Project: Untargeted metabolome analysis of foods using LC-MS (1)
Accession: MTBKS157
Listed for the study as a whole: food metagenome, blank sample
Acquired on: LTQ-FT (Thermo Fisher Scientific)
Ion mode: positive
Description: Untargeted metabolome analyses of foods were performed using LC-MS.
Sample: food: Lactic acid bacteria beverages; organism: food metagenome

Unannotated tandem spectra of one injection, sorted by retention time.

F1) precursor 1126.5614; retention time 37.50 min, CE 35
mass/charge	rel_int
552.407	138
569.408	514
570.374	317
656.344	352
657.493	136
785.507	111
976.539	320
977.456	189
994.535	999
995.514	854

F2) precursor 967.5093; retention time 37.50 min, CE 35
mass/charge	rel_int
494.413	185
569.452	478
605.252	119
626.310	401
722.411	172
755.363	166
817.448	121
835.522	999
928.240	130
950.569	258

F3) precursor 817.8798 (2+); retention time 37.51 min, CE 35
mass/charge	rel_int
435.149	128
587.027	204
643.457	117
751.422	245
789.767	122
807.452	103
961.543	168
1155.116	89
1172.617	999
1173.663	247

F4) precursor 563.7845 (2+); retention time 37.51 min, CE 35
mass/charge	rel_int
471.208	396
472.249	242
540.309	631
552.351	297
554.946	202
656.366	719
657.459	210
881.420	262
994.482	999
995.497	671

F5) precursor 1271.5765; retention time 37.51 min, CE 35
mass/charge	rel_int
832.438	125
833.476	260
1027.419	84
1043.437	211
1044.505	999
1045.546	369
1125.414	111
1254.462	195
1255.544	206
1256.600	79

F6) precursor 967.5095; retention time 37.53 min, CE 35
mass/charge	rel_int
494.378	130
569.310	233
626.429	310
704.385	106
722.457	105
755.511	140
817.420	113
835.512	999
949.685	115
950.498	150

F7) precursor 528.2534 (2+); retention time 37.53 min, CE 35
mass/charge	rel_int
406.084	726
440.198	375
519.429	165
616.377	929
650.424	999
707.518	364
725.871	244
726.599	217
827.552	220
923.564	301

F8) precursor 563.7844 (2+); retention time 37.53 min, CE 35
mass/charge	rel_int
471.250	485
472.259	312
540.302	693
541.364	310
552.390	418
656.355	810
657.497	361
881.377	273
994.507	999
995.426	761

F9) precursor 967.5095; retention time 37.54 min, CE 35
mass/charge	rel_int
569.377	336
570.494	156
626.340	361
627.414	221
722.419	153
755.374	174
835.497	999
836.479	907
950.468	244
951.557	174

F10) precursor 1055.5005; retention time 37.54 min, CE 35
mass/charge	rel_int
616.362	215
650.280	77
794.450	62
809.442	47
810.399	75
827.487	999
905.486	76
923.454	212
1037.499	117
1038.535	100

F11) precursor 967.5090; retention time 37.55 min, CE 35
mass/charge	rel_int
569.392	270
570.379	211
626.354	431
627.482	186
722.358	164
755.366	223
756.470	205
835.421	893
836.488	999
950.551	310

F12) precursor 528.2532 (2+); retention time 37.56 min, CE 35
mass/charge	rel_int
406.156	751
440.183	293
519.328	209
616.404	958
650.395	999
707.384	191
726.107	238
794.502	200
827.526	171
923.482	212

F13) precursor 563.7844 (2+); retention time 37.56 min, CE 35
mass/charge	rel_int
471.227	488
472.273	298
540.252	642
541.188	282
552.263	385
656.437	728
657.444	322
785.372	266
994.482	999
995.553	911

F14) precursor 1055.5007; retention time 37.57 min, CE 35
mass/charge	rel_int
616.358	276
650.514	96
776.366	44
810.449	67
827.456	999
905.521	85
923.473	202
1019.524	75
1037.505	98
1038.566	105

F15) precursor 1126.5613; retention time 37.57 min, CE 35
mass/charge	rel_int
569.383	383
570.374	476
656.362	156
657.399	227
882.486	102
977.469	263
994.696	171
995.498	999
996.577	294
1110.536	163

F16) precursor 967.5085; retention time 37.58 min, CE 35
mass/charge	rel_int
569.374	305
626.321	373
627.355	180
722.286	170
755.417	235
818.465	177
835.501	999
836.473	956
950.570	322
951.596	202

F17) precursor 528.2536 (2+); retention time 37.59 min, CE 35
mass/charge	rel_int
212.063	169
405.669	191
406.283	779
440.141	229
519.307	305
616.427	867
650.341	999
707.348	267
827.437	245
923.412	236

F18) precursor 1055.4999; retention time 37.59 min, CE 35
mass/charge	rel_int
616.354	246
650.341	78
707.468	49
794.442	59
810.476	80
827.399	999
905.427	101
923.483	218
1037.401	145
1038.589	144

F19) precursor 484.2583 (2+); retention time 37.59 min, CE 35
mass/charge	rel_int
246.095	39
342.243	54
472.349	63
569.497	60
626.493	130
722.517	149
755.438	46
817.548	85
835.422	999
836.521	75

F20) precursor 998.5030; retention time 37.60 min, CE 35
mass/charge	rel_int
524.423	58
570.225	711
635.426	37
657.380	420
734.505	60
752.408	138
786.263	71
847.570	197
865.462	999
980.462	118

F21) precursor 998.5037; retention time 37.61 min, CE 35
mass/charge	rel_int
524.291	98
569.260	58
570.424	667
656.536	87
657.486	370
752.463	128
786.446	90
847.528	244
865.490	999
980.456	145

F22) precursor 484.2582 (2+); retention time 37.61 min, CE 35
mass/charge	rel_int
342.090	63
399.234	40
472.332	34
569.369	63
626.427	118
722.441	124
755.517	41
817.409	68
835.466	999
836.482	32

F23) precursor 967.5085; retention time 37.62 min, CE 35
mass/charge	rel_int
606.198	113
626.378	212
627.410	205
706.450	100
723.467	137
756.390	108
836.449	999
837.585	555
951.218	144
951.828	146

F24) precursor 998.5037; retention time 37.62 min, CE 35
mass/charge	rel_int
524.230	91
570.334	537
571.426	440
657.322	343
658.364	280
753.462	92
848.526	261
865.645	425
866.561	999
981.546	155

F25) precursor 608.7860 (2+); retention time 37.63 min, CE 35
mass/charge	rel_int
415.310	175
485.821	185
500.801	186
506.758	206
518.820	999
527.791	988
802.255	177
850.479	233
923.566	224
1012.509	430

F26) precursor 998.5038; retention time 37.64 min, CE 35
mass/charge	rel_int
524.418	64
570.419	618
657.474	318
734.394	41
752.543	111
786.465	69
847.571	197
865.478	999
979.853	33
980.725	67

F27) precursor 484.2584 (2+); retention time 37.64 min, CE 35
mass/charge	rel_int
213.000	34
246.159	37
342.105	39
466.605	36
569.405	59
626.401	124
722.367	154
755.355	49
817.430	84
835.460	999

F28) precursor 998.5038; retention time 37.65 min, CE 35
mass/charge	rel_int
570.322	746
571.402	471
657.372	336
658.429	249
786.422	109
787.426	106
848.537	231
865.450	436
866.527	999
981.503	97

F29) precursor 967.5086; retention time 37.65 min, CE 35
mass/charge	rel_int
569.409	160
570.364	205
626.312	183
627.373	226
756.356	191
835.620	225
836.485	999
837.447	450
950.611	163
951.542	232

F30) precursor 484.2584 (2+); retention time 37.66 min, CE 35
mass/charge	rel_int
342.066	64
475.479	51
569.358	82
626.353	149
722.459	173
723.446	42
755.388	44
817.444	71
835.452	999
836.452	320
